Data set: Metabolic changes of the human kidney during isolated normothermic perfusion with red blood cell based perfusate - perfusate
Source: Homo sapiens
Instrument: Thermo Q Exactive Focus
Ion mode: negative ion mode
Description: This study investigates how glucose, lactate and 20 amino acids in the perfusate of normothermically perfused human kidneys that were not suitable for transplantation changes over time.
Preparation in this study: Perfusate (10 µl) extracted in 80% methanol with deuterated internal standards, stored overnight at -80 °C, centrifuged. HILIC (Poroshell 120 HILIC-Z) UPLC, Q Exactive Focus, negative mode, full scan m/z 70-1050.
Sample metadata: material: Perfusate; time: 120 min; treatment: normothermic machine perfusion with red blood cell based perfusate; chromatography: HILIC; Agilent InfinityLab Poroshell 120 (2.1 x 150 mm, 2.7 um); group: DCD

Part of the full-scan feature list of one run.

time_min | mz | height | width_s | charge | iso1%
3.62 | 142.925 | 5.3e4 | 26 | - | -
3.62 | 290.919 | 4.7e4 | 19 | - | -
3.62 | 180.053 | 4.5e4 | 17 | - | -
3.62 | 183.934 | 3.5e4 | 16 | - | -
3.62 | 167.048 | 3.5e4 | 30 | - | -
3.63 | 149.025 | 6.4e4 | 26 | - | -
3.64 | 277.060 | 1.6e5 | 38 | - | -
3.64 | 215.033 | 1.5e5 | 69 | - | -
3.64 | 288.922 | 1.4e5 | 23 | - | -
3.64 | 237.008 | 8.2e4 | 14 | - | -
3.64 | 202.960 | 4.4e4 | 55 | - | -
3.64 | 221.970 | 6.0e4 | 54 | - | -
3.65 | 123.022 | 4.2e4 | 17 | - | -
3.66 | 184.005 | 1.5e5 | 16 | - | -
3.66 | 228.993 | 5.5e4 | 33 | - | -
3.66 | 303.050 | 5.3e4 | 19 | - | -
3.66 | 239.005 | 9.1e4 | 13 | - | -
3.66 | 279.057 | 5.5e4 | 27 | - | -
3.66 | 217.048 | 3.2e4 | 55 | - | -
3.67 | 173.968 | 1.5e5 | 18 | - | -
3.67 | 204.942 | 4.0e4 | 15 | - | -
3.68 | 186.002 | 1.1e5 | 12 | - | -
3.68 | 407.129 | 9.1e4 | 23 | 1 | 24
3.69 | 161.935 | 2.0e5 | 27 | 1 | 15
3.69 | 239.913 | 6.5e4 | 22 | - | -
3.69 | 406.135 | 5.5e4 | 23 | - | -
3.69 | 265.039 | 4.6e4 | 17 | - | -
3.69 | 267.036 | 4.3e4 | 18 | - | -
3.69 | 286.925 | 1.3e5 | 28 | - | -
3.69 | 201.983 | 7.1e4 | 20 | - | -
3.70 | 152.884 | 1.7e5 | 43 | - | -
3.70 | 237.916 | 9.0e4 | 34 | - | -
3.70 | 208.845 | 6.4e4 | 34 | - | -
3.71 | 134.938 | 3.2e4 | 6 | - | -
3.72 | 380.014 | 1.5e5 | 49 | 1 | 13
3.72 | 212.839 | 4.1e4 | 29 | - | -
3.72 | 119.976 | 3.0e4 | 39 | - | -
3.72 | 160.044 | 2.5e5 | 19 | - | -
3.72 | 333.040 | 2.2e5 | 20 | - | -
3.72 | 87.045 | 1.6e5 | 67 | - | -
3.72 | 259.936 | 4.8e4 | 95 | - | -
3.72 | 162.934 | 4.5e4 | 14 | - | -
3.72 | 232.802 | 3.2e4 | 6 | - | -
3.73 | 202.108 | 1.2e5 | 17 | - | -
3.74 | 210.842 | 6.9e4 | 37 | - | -
3.74 | 230.801 | 5.1e4 | 21 | - | -
3.74 | 299.061 | 4.0e4 | 20 | - | -
3.74 | 173.082 | 3.0e4 | 39 | - | -
3.74 | 297.064 | 5.4e4 | 20 | - | -
3.74 | 232.801 | 3.3e4 | 6 | - | -
3.75 | 226.996 | 1.6e5 | 101 | - | -
3.75 | 234.803 | 5.0e4 | 20 | - | -
3.76 | 229.119 | 7.2e4 | 40 | - | -
3.76 | 439.970 | 7.0e4 | 33 | - | -
3.76 | 270.798 | 5.0e4 | 21 | - | -
3.77 | 268.801 | 6.9e4 | 26 | - | -
3.77 | 231.803 | 4.3e4 | 20 | - | -
3.77 | 261.087 | 2.4e5 | 24 | - | -
3.77 | 335.037 | 1.9e5 | 21 | - | -
3.77 | 437.973 | 5.6e4 | 35 | - | -
3.78 | 266.804 | 3.8e4 | 24 | - | -
3.78 | 243.135 | 3.5e4 | 34 | - | -
3.78 | 134.854 | 3.0e4 | 4 | - | -
3.79 | 150.886 | 1.7e5 | 42 | - | -
3.80 | 337.034 | 6.5e4 | 21 | - | -
3.80 | 232.801 | 3.2e4 | 8 | - | -
3.81 | 154.881 | 6.1e4 | 42 | - | -
3.81 | 236.799 | 5.4e4 | 20 | - | -
3.81 | 220.065 | 3.3e4 | 17 | - | -
3.81 | 233.799 | 3.0e4 | 24 | - | -
3.82 | 263.084 | 8.1e4 | 25 | - | -
3.82 | 134.852 | 4.2e4 | 20 | - | -
3.82 | 228.804 | 4.1e4 | 22 | - | -
3.82 | 157.976 | 5.3e4 | 22 | - | -
3.83 | 174.023 | 6.3e4 | 28 | - | -
3.84 | 192.034 | 7.0e4 | 33 | - | -
3.84 | 188.093 | 5.1e4 | 35 | - | -
3.84 | 162.934 | 4.1e4 | 4 | - | -
3.84 | 189.113 | 1.2e5 | 24 | - | -
3.84 | 157.027 | 4.2e4 | 33 | - | -
3.88 | 134.938 | 3.6e4 | 6 | - | -
3.89 | 214.028 | 5.5e4 | 48 | - | -
3.89 | 151.040 | 4.4e4 | 79 | - | -
3.89 | 247.990 | 3.4e4 | 38 | - | -
3.90 | 259.821 | 5.0e4 | 16 | - | -
3.90 | 167.837 | 4.0e4 | 25 | - | -
3.90 | 157.036 | 5.6e4 | 24 | - | -
3.90 | 162.934 | 3.4e4 | 10 | - | -
3.91 | 112.020 | 3.3e4 | 18 | - | -
3.92 | 265.942 | 3.1e4 | 30 | - | -
3.92 | 325.056 | 3.5e4 | 4 | - | -
3.93 | 134.936 | 4.6e4 | 15 | - | -
3.93 | 112.083 | 3.5e4 | 16 | - | -
3.94 | 263.818 | 3.7e4 | 19 | - | -
3.95 | 258.822 | 5.4e4 | 18 | - | -
3.95 | 260.822 | 3.1e4 | 7 | - | -
3.96 | 255.823 | 4.8e4 | 18 | - | -
3.96 | 119.986 | 3.8e4 | 46 | - | -
3.98 | 113.049 | 1.2e5 | 29 | - | -
3.98 | 219.124 | 6.0e4 | 68 | - | -
3.99 | 261.822 | 6.1e4 | 19 | - | -
4.00 | 214.022 | 8.8e4 | 45 | - | -
4.00 | 172.073 | 8.3e4 | 27 | - | -
4.00 | 203.129 | 3.6e4 | 47 | - | -
4.00 | 84.009 | 2.3e5 | 106 | - | -
4.00 | 257.820 | 4.7e4 | 21 | - | -
4.00 | 126.031 | 4.2e4 | 34 | - | -
4.00 | 155.865 | 3.9e4 | 38 | - | -
4.02 | 110.036 | 3.3e4 | 33 | - | -
4.04 | 112.084 | 3.4e4 | 6 | - | -
4.05 | 179.902 | 5.0e4 | 39 | - | -
4.07 | 181.072 | 7.9e4 | 42 | - | -
4.07 | 177.905 | 6.9e4 | 46 | - | -
4.08 | 211.977 | 1.0e5 | 33 | - | -
4.08 | 153.868 | 6.1e4 | 36 | - | -
4.08 | 134.938 | 3.8e4 | 2 | - | -
4.08 | 134.854 | 3.4e4 | 2 | - | -
4.08 | 235.864 | 3.0e4 | 31 | - | -
4.11 | 124.984 | 4.2e4 | 44 | - | -
4.11 | 237.861 | 3.1e4 | 37 | - | -
4.12 | 121.944 | 1.6e5 | 61 | - | -
4.12 | 105.019 | 4.6e4 | 5 | - | -
4.12 | 204.924 | 3.4e4 | 68 | - | -
4.13 | 125.024 | 1.3e5 | 29 | - | -
4.14 | 134.937 | 3.0e4 | 18 | - | -
4.15 | 174.887 | 5.9e4 | 48 | - | -
4.17 | 167.837 | 4.0e4 | 7 | - | -
4.18 | 432.151 | 8.8e4 | 35 | - | -
4.20 | 201.035 | 8.5e4 | 61 | - | -
4.23 | 199.038 | 2.6e5 | 65 | - | -
4.30 | 167.837 | 4.0e4 | 9 | - | -
4.30 | 120.996 | 3.0e4 | 54 | - | -
4.31 | 105.019 | 3.6e4 | 4 | - | -
4.32 | 304.078 | 3.5e4 | 56 | - | -
4.32 | 179.054 | 6.8e4 | 38 | - | -
4.35 | 332.916 | 4.6e4 | 27 | - | -
4.36 | 407.033 | 5.5e4 | 82 | - | -
4.36 | 193.854 | 4.8e4 | 107 | - | -
4.38 | 204.067 | 7.2e4 | 51 | - | -
4.42 | 152.939 | 3.2e4 | 39 | - | -
4.46 | 176.983 | 3.5e4 | 49 | - | -
4.48 | 196.903 | 4.3e4 | 65 | - | -
4.49 | 99.006 | 4.3e4 | 55 | - | -
4.50 | 127.001 | 1.4e5 | 31 | - | -
4.51 | 94.980 | 2.7e5 | 67 | - | -
4.53 | 140.986 | 6.0e4 | 74 | - | -
4.55 | 85.999 | 1.0e5 | 290 | - | -
4.55 | 214.047 | 4.4e4 | 74 | - | -
4.57 | 254.015 | 4.2e4 | 63 | - | -
4.59 | 306.058 | 3.2e4 | 47 | - | -
4.61 | 226.057 | 6.6e4 | 44 | - | -
4.62 | 223.020 | 3.1e4 | 55 | - | -
4.64 | 136.899 | 3.2e4 | 4 | - | -
4.65 | 127.001 | 1.4e5 | 5 | - | -
4.66 | 163.061 | 5.3e4 | 40 | - | -
4.66 | 192.911 | 5.6e4 | 82 | - | -
4.66 | 89.001 | 3.8e4 | 7 | - | -
4.67 | 123.056 | 2.2e5 | 328 | - | -
4.67 | 89.047 | 3.9e4 | 10 | - | -
4.70 | 210.088 | 1.5e5 | 268 | - | -
4.70 | 137.072 | 4.8e4 | 267 | - | -
4.71 | 172.958 | 4.5e4 | 56 | - | -
4.73 | 96.986 | 8.8e4 | 323 | - | -
4.76 | 223.082 | 2.6e5 | 41 | - | -
4.77 | 243.062 | 1.0e5 | 49 | - | -
4.77 | 357.937 | 3.5e4 | 53 | - | -
4.78 | 195.906 | 1.6e5 | 91 | - | -
4.79 | 127.001 | 1.4e5 | 35 | - | -
4.79 | 181.050 | 6.9e4 | 43 | - | -
4.80 | 105.019 | 4.2e4 | 40 | - | -
4.84 | 332.084 | 5.0e4 | 54 | - | -
4.86 | 201.906 | 5.2e4 | 83 | - | -
4.87 | 89.002 | 6.0e4 | 13 | - | -
4.89 | 101.024 | 1.1e5 | 65 | - | -
4.91 | 267.073 | 1.3e5 | 45 | 1 | 22
4.92 | 89.047 | 5.2e4 | 6 | - | -
4.94 | 89.046 | 6.7e4 | 8 | - | -
4.94 | 183.934 | 6.5e4 | 142 | - | -
4.96 | 191.858 | 1.0e5 | 125 | - | -
4.98 | 89.047 | 7.0e4 | 1 | - | -
5.00 | 89.047 | 8.9e4 | 6 | - | -
5.01 | 147.005 | 4.4e4 | 239 | - | -
5.02 | 115.040 | 1.2e5 | 57 | - | -
5.04 | 89.002 | 7.9e4 | 2 | - | -
5.05 | 189.861 | 1.4e5 | 160 | - | -
5.05 | 216.880 | 2.2e5 | 148 | - | -
5.06 | 147.066 | 1.3e5 | 76 | - | -
5.07 | 189.040 | 5.0e4 | 67 | - | -
5.11 | 89.046 | 1.1e5 | 5 | - | -
5.12 | 89.002 | 1.2e5 | 5 | - | -
5.14 | 89.002 | 1.3e5 | 2 | - | -
5.16 | 192.078 | 4.7e4 | 243 | - | -
5.16 | 89.047 | 1.5e5 | 4 | - | -
5.19 | 89.047 | 1.6e5 | 2 | - | -
5.19 | 89.001 | 1.3e5 | 2 | - | -
5.22 | 156.012 | 4.2e4 | 87 | - | -
5.22 | 89.046 | 1.9e5 | 3 | - | -
5.22 | 218.876 | 1.0e5 | 158 | - | -
5.23 | 221.104 | 2.0e5 | 278 | - | -
5.23 | 89.006 | 4.1e4 | 5 | - | -
